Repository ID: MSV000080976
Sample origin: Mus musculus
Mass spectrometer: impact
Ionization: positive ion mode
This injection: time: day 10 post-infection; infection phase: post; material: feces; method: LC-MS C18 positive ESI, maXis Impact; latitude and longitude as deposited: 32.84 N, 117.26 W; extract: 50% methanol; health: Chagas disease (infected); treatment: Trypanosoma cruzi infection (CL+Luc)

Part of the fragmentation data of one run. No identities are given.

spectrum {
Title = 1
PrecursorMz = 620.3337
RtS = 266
136.082(17)
148.009(51)
206.122(100)
207.121(27)
235.113(16)
277.195(73)
278.196(15)
373.178(41)
395.259(37)
454.272(77)
455.270(34)
464.222(13)
465.228(15)
466.235(44)
467.243(24)
468.247(11)
472.282(57)
473.286(21)
484.249(52)
485.253(15)
502.261(55)
503.265(17)
520.270(66)
521.275(17)
522.251(17)
538.274(13)
591.318(19)
620.334(27)
}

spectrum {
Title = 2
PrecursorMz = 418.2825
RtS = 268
88.045(10)
93.076(10)
106.058(16)
120.086(11)
130.071(9)
133.106(9)
147.118(8)
159.124(9)
191.065(15)
209.075(16)
228.163(17)
231.097(9)
236.169(9)
247.090(9)
249.105(25)
273.170(39)
284.072(9)
289.139(20)
294.140(37)
295.147(12)
300.184(12)
307.146(28)
319.228(10)
345.192(100)
346.196(16)
347.180(58)
416.262(9)
416.338(10)
}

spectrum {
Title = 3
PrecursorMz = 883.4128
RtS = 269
137.066(3)
201.059(3)
250.147(9)
267.175(5)
291.068(3)
298.110(5)
315.139(11)
316.141(2)
323.095(64)
324.099(15)
325.100(2)
347.165(2)
420.148(2)
422.164(14)
423.165(4)
437.175(3)
439.189(49)
440.194(12)
441.196(2)
493.199(10)
494.204(3)
589.255(19)
590.260(7)
615.238(4)
617.251(100)
618.255(41)
619.257(9)
883.413(9)
}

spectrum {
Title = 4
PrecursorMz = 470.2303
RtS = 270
107.092(3)
109.109(2)
110.078(12)
137.067(4)
138.062(3)
156.083(15)
159.122(2)
180.107(6)
229.079(3)
247.091(2)
259.110(4)
261.128(6)
269.109(2)
333.182(3)
344.174(2)
345.148(100)
346.151(23)
347.153(4)
349.173(4)
351.187(6)
367.186(5)
369.200(9)
394.165(2)
422.303(2)
454.203(2)
468.202(3)
468.309(18)
470.230(2)
}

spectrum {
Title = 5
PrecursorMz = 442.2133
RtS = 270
110.078(9)
116.077(7)
131.074(9)
137.065(100)
138.069(7)
145.034(28)
159.121(12)
165.096(7)
177.060(78)
178.065(8)
179.075(14)
201.059(19)
206.121(7)
250.147(44)
251.152(7)
256.065(9)
263.073(7)
267.173(18)
291.070(15)
298.110(11)
315.137(11)
323.097(46)
324.104(14)
353.247(10)
375.239(42)
422.162(10)
439.189(18)
440.268(11)
}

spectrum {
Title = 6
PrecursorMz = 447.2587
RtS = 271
107.093(2)
110.077(7)
120.088(3)
124.082(4)
131.092(2)
134.034(4)
135.122(3)
136.070(3)
137.065(5)
140.112(2)
145.108(2)
151.118(3)
156.083(4)
159.125(2)
223.139(2)
250.150(2)
253.197(3)
263.144(2)
293.213(3)
324.145(2)
351.187(5)
369.199(3)
375.238(100)
376.242(23)
377.245(2)
404.296(2)
445.257(3)
447.259(91)
}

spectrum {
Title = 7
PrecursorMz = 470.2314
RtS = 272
86.105(2)
109.107(2)
110.077(6)
119.090(2)
120.086(2)
156.083(13)
166.060(2)
180.107(3)
189.134(2)
247.088(4)
261.126(3)
267.119(2)
317.156(2)
327.134(3)
333.177(3)
345.147(100)
346.152(23)
347.154(6)
349.172(4)
351.190(7)
367.182(5)
369.197(4)
394.166(2)
422.302(4)
467.220(2)
467.263(2)
468.268(3)
468.310(15)
}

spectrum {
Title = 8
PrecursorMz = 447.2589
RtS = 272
107.091(1)
110.077(3)
119.093(1)
120.088(1)
124.082(4)
133.036(2)
133.107(2)
134.033(2)
136.067(2)
137.065(3)
140.113(2)
151.116(1)
156.084(3)
223.137(2)
253.196(2)
259.154(1)
267.175(1)
293.211(1)
317.197(2)
324.148(1)
351.184(4)
369.197(2)
375.239(100)
376.242(19)
377.241(2)
404.292(1)
445.261(3)
447.259(85)
}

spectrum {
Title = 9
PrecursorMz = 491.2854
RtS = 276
86.104(1)
95.092(1)
116.077(2)
120.087(4)
130.069(1)
209.137(3)
229.080(1)
229.161(1)
233.169(5)
247.091(2)
261.165(3)
293.214(1)
330.211(1)
333.179(2)
351.187(8)
361.225(1)
369.199(6)
370.200(1)
387.208(2)
419.264(67)
420.268(18)
421.272(3)
454.286(1)
476.251(1)
488.298(2)
489.260(2)
489.317(2)
491.284(100)
}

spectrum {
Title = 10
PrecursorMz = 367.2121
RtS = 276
81.078(4)
84.089(5)
93.077(7)
105.078(4)
107.091(9)
110.075(4)
120.086(7)
128.072(4)
135.086(5)
140.151(6)
151.118(4)
159.120(6)
178.132(5)
207.072(4)
263.082(8)
351.187(6)
365.194(6)
367.213(100)
}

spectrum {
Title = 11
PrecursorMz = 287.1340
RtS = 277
84.086(8)
85.036(58)
95.092(10)
103.045(7)
105.076(10)
107.090(6)
119.092(7)
144.108(26)
145.108(7)
147.124(8)
161.017(7)
162.118(70)
163.119(7)
163.974(32)
173.053(8)
181.984(84)
199.995(100)
201.991(9)
209.091(6)
218.006(35)
229.079(6)
235.998(8)
239.120(6)
240.995(9)
253.116(6)
275.130(6)
}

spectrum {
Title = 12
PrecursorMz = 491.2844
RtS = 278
86.104(3)
107.093(2)
109.107(1)
120.088(4)
136.085(1)
137.064(2)
229.160(2)
233.169(6)
261.164(3)
287.168(2)
330.207(1)
333.177(2)
349.173(2)
351.187(8)
367.130(5)
368.140(3)
369.196(8)
387.207(2)
419.179(1)
419.264(60)
420.268(16)
421.268(2)
430.294(1)
433.280(2)
488.292(2)
489.261(2)
489.321(3)
491.285(100)
}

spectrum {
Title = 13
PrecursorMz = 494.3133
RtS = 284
109.107(12)
133.071(14)
134.065(17)
136.080(19)
161.065(18)
165.061(15)
174.096(14)
182.085(11)
186.153(12)
203.075(12)
245.158(32)
258.190(34)
277.221(14)
287.167(46)
288.171(10)
304.195(18)
312.200(100)
313.186(43)
330.210(67)
331.213(19)
349.172(15)
367.133(11)
376.216(26)
395.259(15)
412.287(13)
419.266(12)
491.289(14)
492.296(10)
}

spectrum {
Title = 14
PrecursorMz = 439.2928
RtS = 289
85.036(49)
103.081(12)
123.050(100)
124.053(8)
131.076(45)
137.066(27)
144.050(4)
144.107(9)
145.108(6)
147.123(3)
149.064(3)
163.081(9)
177.058(6)
231.118(8)
249.189(19)
250.193(3)
267.177(4)
277.184(68)
278.188(12)
295.195(4)
308.073(3)
343.189(3)
351.092(3)
379.214(12)
380.216(4)
437.212(3)
437.255(4)
439.291(22)
}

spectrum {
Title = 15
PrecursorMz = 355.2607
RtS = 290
95.092(29)
105.075(38)
107.092(66)
109.108(54)
111.050(33)
119.092(48)
121.105(56)
133.109(87)
135.123(30)
139.120(35)
143.091(39)
145.105(74)
147.122(61)
157.107(96)
159.123(100)
161.140(47)
171.121(66)
175.115(38)
175.153(38)
183.123(32)
184.210(38)
199.151(30)
200.204(52)
202.221(35)
213.167(70)
255.217(35)
294.244(33)
353.232(73)
}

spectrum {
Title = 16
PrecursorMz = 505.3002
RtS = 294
100.083(1)
105.079(1)
107.091(1)
120.088(1)
121.109(1)
145.106(1)
147.123(1)
148.008(1)
159.120(1)
175.115(1)
175.151(1)
185.137(1)
246.172(1)
333.179(1)
351.187(2)
355.264(3)
356.270(1)
369.204(1)
433.279(48)
434.282(13)
435.281(2)
447.296(3)
448.295(1)
472.334(1)
487.320(1)
502.331(1)
503.296(4)
505.300(100)
}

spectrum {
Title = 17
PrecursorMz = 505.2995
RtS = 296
89.068(1)
107.092(1)
109.107(1)
121.107(2)
133.103(2)
135.123(1)
145.108(1)
149.138(1)
159.122(3)
161.138(2)
213.169(1)
293.216(1)
303.139(1)
331.173(2)
355.268(4)
371.215(2)
433.280(33)
434.284(10)
435.288(2)
447.295(6)
448.296(2)
472.336(2)
487.277(1)
502.321(2)
503.230(4)
503.297(5)
503.338(3)
505.300(100)
}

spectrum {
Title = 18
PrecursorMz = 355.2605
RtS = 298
81.077(17)
95.092(15)
105.077(21)
107.092(11)
109.108(13)
119.092(20)
121.107(14)
131.091(23)
133.108(29)
135.124(18)
143.091(11)
145.106(31)
147.123(28)
157.104(10)
159.123(74)
161.138(35)
171.121(10)
173.138(24)
175.154(11)
185.138(24)
187.153(18)
199.153(15)
213.167(27)
227.184(14)
241.201(10)
245.157(11)
353.232(24)
355.264(100)
}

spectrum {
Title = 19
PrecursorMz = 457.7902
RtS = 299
85.036(5)
95.094(6)
105.078(4)
109.109(6)
131.079(7)
133.107(6)
135.124(6)
147.125(6)
149.138(7)
159.123(7)
173.136(5)
279.235(4)
351.189(6)
353.207(7)
355.265(13)
369.196(5)
371.214(11)
387.237(8)
389.254(100)
390.258(9)
427.191(4)
429.234(7)
431.268(9)
445.207(6)
447.246(13)
448.248(5)
455.263(4)
456.251(4)
}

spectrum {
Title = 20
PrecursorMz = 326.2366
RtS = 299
79.061(8)
83.055(5)
86.104(36)
91.062(12)
93.076(13)
95.092(5)
105.076(9)
107.092(12)
109.107(6)
119.090(6)
121.072(6)
121.107(5)
123.088(6)
131.094(9)
132.108(32)
133.107(32)
135.123(18)
149.138(20)
151.118(13)
153.134(5)
159.122(18)
177.134(17)
195.145(6)
225.136(9)
252.144(6)
309.178(16)
324.236(100)
326.240(8)
}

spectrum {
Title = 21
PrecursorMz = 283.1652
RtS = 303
93.077(8)
105.077(22)
107.091(9)
109.107(8)
121.107(9)
131.092(11)
133.106(11)
144.068(8)
145.106(12)
147.122(10)
157.106(11)
159.122(16)
161.138(13)
178.102(8)
187.112(13)
191.112(11)
196.100(8)
196.117(15)
197.111(11)
200.118(23)
203.105(8)
206.120(45)
215.124(63)
223.122(9)
224.129(100)
233.134(23)
269.110(13)
271.125(11)
}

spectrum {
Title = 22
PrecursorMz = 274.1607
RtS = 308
81.077(16)
93.078(15)
95.093(40)
98.982(13)
105.077(20)
107.093(11)
119.090(12)
131.090(14)
133.106(17)
145.107(11)
147.123(17)
157.107(12)
159.122(25)
175.116(10)
187.092(10)
190.099(20)
196.099(16)
196.114(15)
200.120(15)
203.064(12)
203.108(13)
205.103(11)
206.120(26)
215.124(64)
224.130(100)
233.134(33)
269.109(15)
271.124(12)
}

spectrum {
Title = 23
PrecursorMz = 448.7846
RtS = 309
95.092(4)
105.077(4)
107.092(3)
124.082(4)
133.108(6)
135.124(4)
145.107(4)
147.122(5)
159.123(13)
161.139(4)
177.132(3)
195.143(5)
199.154(3)
213.169(3)
337.254(6)
355.266(25)
356.272(6)
373.276(5)
410.258(3)
411.223(6)
419.265(4)
429.234(29)
430.239(9)
437.278(3)
445.229(6)
446.281(9)
446.786(4)
447.244(100)
}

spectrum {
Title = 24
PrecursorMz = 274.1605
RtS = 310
79.062(12)
93.075(15)
95.092(12)
98.983(13)
105.076(20)
107.092(17)
119.092(16)
121.108(17)
123.046(11)
131.091(12)
133.107(22)
145.107(23)
147.122(12)
157.106(11)
159.123(23)
161.136(15)
178.104(12)
181.094(12)
190.100(12)
196.099(12)
197.112(19)
200.120(11)
203.103(12)
206.118(42)
215.125(45)
224.130(100)
233.135(25)
269.104(12)
}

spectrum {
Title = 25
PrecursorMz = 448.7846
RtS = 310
95.092(3)
119.092(3)
124.081(4)
133.106(6)
135.122(4)
140.112(4)
145.107(6)
147.123(6)
149.138(3)
159.122(11)
161.139(6)
173.137(4)
195.142(5)
199.153(3)
213.168(3)
253.196(3)
337.258(3)
355.267(22)
356.268(7)
373.276(4)
410.256(4)
411.221(6)
429.234(27)
430.236(6)
437.275(4)
445.229(6)
446.278(9)
447.244(100)
}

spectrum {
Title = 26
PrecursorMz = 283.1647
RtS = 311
81.077(9)
95.092(13)
105.076(12)
119.091(12)
121.106(10)
131.092(9)
133.107(11)
135.122(9)
145.106(9)
147.121(9)
157.106(7)
159.122(17)
161.138(9)
181.094(8)
187.093(7)
187.109(10)
196.099(19)
197.113(11)
200.118(11)
203.065(7)
203.105(10)
205.104(9)
206.119(30)
215.124(68)
224.129(100)
233.133(30)
269.109(12)
271.125(9)
}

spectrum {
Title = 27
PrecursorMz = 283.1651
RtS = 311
81.077(11)
93.077(10)
95.092(24)
105.076(16)
119.090(13)
121.107(10)
131.092(11)
133.107(17)
145.107(21)
157.107(11)
159.122(26)
161.137(16)
178.102(10)
181.096(10)
183.090(9)
187.111(18)
191.108(10)
196.100(15)
197.110(14)
200.118(16)
203.108(13)
205.119(12)
206.120(35)
209.125(9)
215.124(74)
224.129(100)
233.134(32)
269.109(18)
}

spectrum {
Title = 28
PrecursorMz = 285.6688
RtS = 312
81.077(6)
95.092(10)
105.075(9)
107.092(8)
119.091(6)
121.107(7)
131.092(6)
133.107(8)
145.107(9)
147.122(8)
159.122(17)
161.137(8)
181.094(9)
183.092(7)
187.110(8)
190.099(9)
196.100(14)
197.113(9)
200.119(15)
203.105(9)
205.106(7)
206.119(32)
215.124(67)
224.129(100)
233.134(33)
242.140(6)
269.111(10)
271.125(10)
}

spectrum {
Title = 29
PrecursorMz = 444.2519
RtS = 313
84.051(6)
95.093(8)
121.104(6)
122.067(22)
124.083(7)
130.057(9)
138.097(100)
139.100(15)
140.113(18)
145.104(6)
148.067(13)
149.138(6)
159.124(7)
185.135(6)
207.153(15)
251.179(53)
252.181(8)
253.194(8)
279.175(11)
354.209(5)
355.264(13)
400.231(8)
411.224(7)
429.231(10)
441.226(6)
441.296(8)
442.274(6)
444.252(22)
}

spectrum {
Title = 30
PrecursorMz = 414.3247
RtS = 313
81.078(5)
85.035(56)
91.060(4)
93.076(7)
95.091(10)
97.107(6)
107.093(5)
119.091(9)
123.086(5)
133.106(10)
135.124(8)
137.103(4)
144.108(20)
145.111(6)
146.105(9)
147.123(6)
157.107(4)
159.122(5)
161.136(5)
217.198(5)
221.156(6)
235.205(4)
293.218(5)
333.174(5)
337.244(4)
369.198(5)
387.206(8)
414.324(100)
}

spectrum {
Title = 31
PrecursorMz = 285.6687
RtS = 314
81.077(6)
95.093(11)
105.076(10)
107.091(10)
109.107(6)
119.091(6)
121.107(7)
133.107(10)
135.123(7)
145.107(9)
147.123(8)
159.123(15)
161.136(7)
178.104(9)
181.093(6)
187.110(8)
190.099(8)
196.101(12)
197.114(7)
200.119(11)
203.106(9)
205.106(7)
206.119(27)
215.124(64)
224.130(100)
233.135(33)
269.110(11)
271.125(7)
}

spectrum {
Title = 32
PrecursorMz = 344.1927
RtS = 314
93.076(6)
95.087(5)
101.050(5)
109.104(7)
119.092(8)
133.110(4)
137.102(4)
139.026(16)
147.123(6)
155.149(13)
161.135(5)
165.096(7)
169.107(4)
187.041(11)
206.197(5)
212.156(6)
222.190(58)
223.174(8)
237.134(4)
239.151(100)
240.154(19)
240.200(10)
258.156(10)
263.153(5)
280.178(5)
284.170(4)
298.184(5)
344.194(15)
}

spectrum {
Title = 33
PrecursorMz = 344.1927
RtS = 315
81.076(17)
95.092(9)
96.051(5)
99.032(7)
107.091(10)
109.107(8)
119.090(10)
121.107(18)
135.123(10)
139.029(9)
149.137(5)
154.167(6)
155.148(14)
156.154(5)
187.042(21)
222.190(54)
223.176(8)
238.173(7)
239.152(100)
240.156(8)
240.200(11)
241.153(8)
241.201(5)
258.158(5)
284.173(8)
298.186(6)
319.217(5)
344.188(12)
}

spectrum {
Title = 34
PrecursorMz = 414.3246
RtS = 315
81.077(10)
85.036(67)
95.093(11)
109.108(17)
112.118(7)
119.090(7)
121.105(7)
123.123(7)
133.106(7)
137.065(6)
144.108(12)
145.107(8)
146.103(14)
147.122(16)
149.137(7)
151.118(12)
159.120(12)
167.076(8)
171.123(7)
213.168(7)
259.185(6)
335.193(6)
353.209(7)
369.200(8)
387.209(9)
395.328(6)
412.311(6)
414.326(100)
}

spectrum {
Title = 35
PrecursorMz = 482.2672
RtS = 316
86.104(17)
120.088(7)
126.134(5)
130.071(4)
132.085(8)
158.102(29)
159.106(4)
160.081(11)
160.118(5)
166.092(4)
169.140(17)
176.112(87)
177.116(13)
188.149(39)
189.152(5)
203.122(4)
245.169(17)
273.165(4)
279.175(12)
289.195(67)
290.199(16)
317.184(25)
318.189(5)
335.193(100)
336.196(19)
337.196(3)
353.203(82)
354.206(12)
}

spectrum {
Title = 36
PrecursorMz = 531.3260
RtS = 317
85.036(2)
116.078(1)
130.056(4)
144.107(2)
286.187(2)
309.209(3)
335.196(1)
353.202(1)
389.250(2)
407.110(7)
408.116(2)
429.231(2)
445.237(2)
447.243(6)
448.248(2)
461.273(4)
462.284(1)
463.238(3)
465.255(14)
466.257(2)
481.245(2)
483.266(5)
511.259(3)
511.304(2)
528.302(5)
529.219(2)
529.316(58)
531.330(100)
}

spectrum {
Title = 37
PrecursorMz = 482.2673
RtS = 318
86.104(12)
120.086(4)
126.134(4)
132.087(7)
158.103(22)
159.104(3)
160.082(9)
160.119(6)
166.090(3)
169.138(12)
176.112(67)
177.115(11)
188.149(26)
189.151(5)
203.122(4)
241.159(7)
245.169(14)
246.172(3)
279.176(6)
289.195(54)
290.199(16)
317.185(24)
318.189(4)
335.193(100)
336.197(16)
353.203(74)
354.206(13)
381.220(3)
}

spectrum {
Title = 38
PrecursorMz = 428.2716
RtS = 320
85.036(3)
105.077(5)
107.091(6)
119.091(5)
133.107(6)
145.106(8)
147.123(9)
149.138(3)
159.123(9)
161.139(9)
173.138(4)
185.137(4)
199.152(6)
207.143(5)
211.152(5)
213.168(8)
245.159(7)
247.173(11)
261.189(6)
273.190(3)
337.255(7)
355.266(100)
356.270(26)
357.273(4)
373.277(28)
374.280(6)
411.224(20)
412.229(5)
}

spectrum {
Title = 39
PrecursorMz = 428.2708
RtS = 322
85.035(6)
107.092(5)
119.091(3)
133.107(4)
145.106(6)
147.122(8)
159.122(7)
161.138(6)
173.138(4)
185.138(3)
199.152(7)
213.168(8)
227.184(5)
245.158(7)
247.172(7)
254.207(3)
261.189(4)
273.188(3)
287.226(4)
337.255(4)
355.266(100)
356.269(27)
357.272(4)
373.276(13)
374.279(4)
393.212(5)
411.223(17)
412.225(5)
}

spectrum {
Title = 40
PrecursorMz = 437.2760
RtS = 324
125.100(11)
145.107(15)
147.121(14)
159.121(17)
171.120(11)
189.119(10)
199.157(10)
204.178(59)
213.167(10)
245.158(11)
247.173(9)
267.211(82)
268.215(14)
276.200(52)
277.200(10)
317.182(13)
335.193(54)
339.231(29)
340.231(10)
353.204(48)
355.266(100)
356.269(30)
407.169(21)
409.184(45)
410.184(14)
427.195(40)
429.236(11)
434.288(15)
}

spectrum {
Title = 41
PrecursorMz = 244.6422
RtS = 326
81.077(25)
91.061(23)
93.076(21)
97.974(44)
105.076(60)
107.092(46)
115.984(20)
119.091(29)
131.092(29)
143.090(22)
145.107(25)
157.107(20)
161.077(20)
169.075(30)
170.083(51)
177.090(20)
185.053(19)
193.044(24)
195.059(19)
196.099(24)
197.109(24)
203.063(30)
203.106(21)
206.118(37)
215.125(32)
217.078(19)
224.129(100)
233.134(22)
}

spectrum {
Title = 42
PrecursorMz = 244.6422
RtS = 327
81.077(23)
91.061(26)
95.091(20)
97.974(28)
105.077(58)
107.092(42)
115.984(24)
119.091(23)
131.091(29)
145.107(25)
146.115(15)
159.122(22)
169.076(20)
170.083(54)
175.033(15)
176.084(18)
183.090(17)
185.052(16)
190.098(17)
193.042(16)
196.099(28)
197.109(25)
203.064(22)
203.105(21)
206.119(28)
215.124(29)
224.129(100)
233.134(27)
}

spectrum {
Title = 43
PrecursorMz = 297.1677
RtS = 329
81.079(4)
95.093(5)
115.013(5)
119.092(6)
121.107(6)
123.050(100)
124.056(6)
125.061(6)
131.089(4)
133.024(5)
133.059(5)
134.066(10)
135.122(4)
137.068(8)
153.073(8)
154.081(25)
163.082(9)
174.096(43)
183.103(4)
191.062(8)
194.112(4)
203.116(41)
209.075(6)
225.134(5)
232.141(14)
249.105(7)
261.156(8)
277.185(5)
}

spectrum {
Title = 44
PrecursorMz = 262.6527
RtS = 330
79.062(16)
81.076(15)
105.077(29)
107.091(24)
115.981(13)
119.092(14)
131.092(12)
133.108(15)
143.091(16)
145.106(17)
147.122(21)
169.076(16)
170.084(37)
175.031(11)
176.083(12)
183.090(34)
183.121(11)
191.107(11)
196.097(15)
203.065(11)
206.119(18)
214.115(12)
215.126(32)
223.121(12)
224.131(100)
233.133(36)
242.138(12)
257.114(12)
}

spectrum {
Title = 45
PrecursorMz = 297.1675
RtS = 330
81.078(6)
105.077(5)
111.051(5)
119.089(5)
123.050(100)
124.055(15)
125.058(5)
133.061(6)
134.067(10)
135.122(6)
137.065(7)
145.075(11)
149.019(6)
149.063(6)
149.137(5)
151.035(6)
153.074(14)
154.081(26)
157.104(7)
163.081(12)
174.096(49)
189.048(5)
191.065(8)
203.117(39)
209.076(13)
232.136(14)
249.107(9)
277.184(5)
}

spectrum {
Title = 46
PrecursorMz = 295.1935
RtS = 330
79.062(9)
81.078(13)
91.061(8)
95.093(15)
107.092(11)
109.109(12)
119.092(9)
123.050(100)
131.093(11)
134.062(10)
137.063(8)
145.106(15)
153.073(13)
154.081(23)
163.082(15)
170.082(19)
174.097(35)
176.087(8)
183.090(18)
203.119(26)
206.118(14)
215.124(19)
224.129(62)
233.134(24)
249.107(10)
249.189(8)
269.113(8)
289.138(8)
}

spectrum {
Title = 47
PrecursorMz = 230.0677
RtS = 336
115.059(3)
128.069(4)
129.075(4)
130.034(19)
140.055(4)
142.071(3)
143.054(5)
154.064(3)
156.087(5)
158.066(31)
169.057(49)
170.063(6)
174.043(15)
183.078(3)
184.025(4)
184.079(3)
186.043(5)
196.079(3)
197.089(11)
202.037(100)
203.039(6)
204.030(6)
215.046(5)
230.068(91)
}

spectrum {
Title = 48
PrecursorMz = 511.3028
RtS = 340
121.107(2)
135.124(3)
147.123(2)
165.097(3)
188.148(2)
209.119(5)
238.126(3)
246.124(2)
327.197(13)
328.201(3)
342.184(5)
343.192(4)
344.190(3)
351.185(2)
355.271(3)
371.184(3)
413.213(4)
413.271(4)
427.246(9)
429.235(2)
447.243(2)
465.256(6)
467.278(2)
493.295(6)
494.298(2)
495.306(6)
509.287(6)
511.305(100)
}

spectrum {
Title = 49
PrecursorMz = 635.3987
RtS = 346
536.235(1)
563.378(19)
564.382(6)
565.384(1)
635.400(100)
}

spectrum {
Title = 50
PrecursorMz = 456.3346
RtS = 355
85.035(62)
95.093(18)
119.092(13)
121.108(27)
133.105(14)
135.121(35)
144.107(26)
147.122(18)
149.137(13)
151.117(13)
159.124(14)
161.137(22)
165.095(21)
189.173(13)
191.110(13)
205.128(12)
277.220(23)
315.257(21)
316.261(13)
317.182(14)
335.193(29)
353.205(24)
367.220(42)
379.250(12)
385.227(12)
413.267(80)
414.276(13)
456.335(100)
}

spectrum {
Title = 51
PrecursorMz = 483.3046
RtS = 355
107.091(7)
109.107(5)
119.091(5)
126.025(6)
135.122(5)
145.106(7)
147.123(6)
159.122(7)
161.139(7)
171.121(7)
175.152(5)
205.126(4)
209.122(5)
213.168(9)
215.184(5)
253.199(8)
317.182(11)
333.242(8)
335.191(39)
337.265(4)
353.202(25)
409.352(19)
410.353(7)
435.247(8)
467.207(6)
478.206(5)
481.294(17)
483.309(100)
}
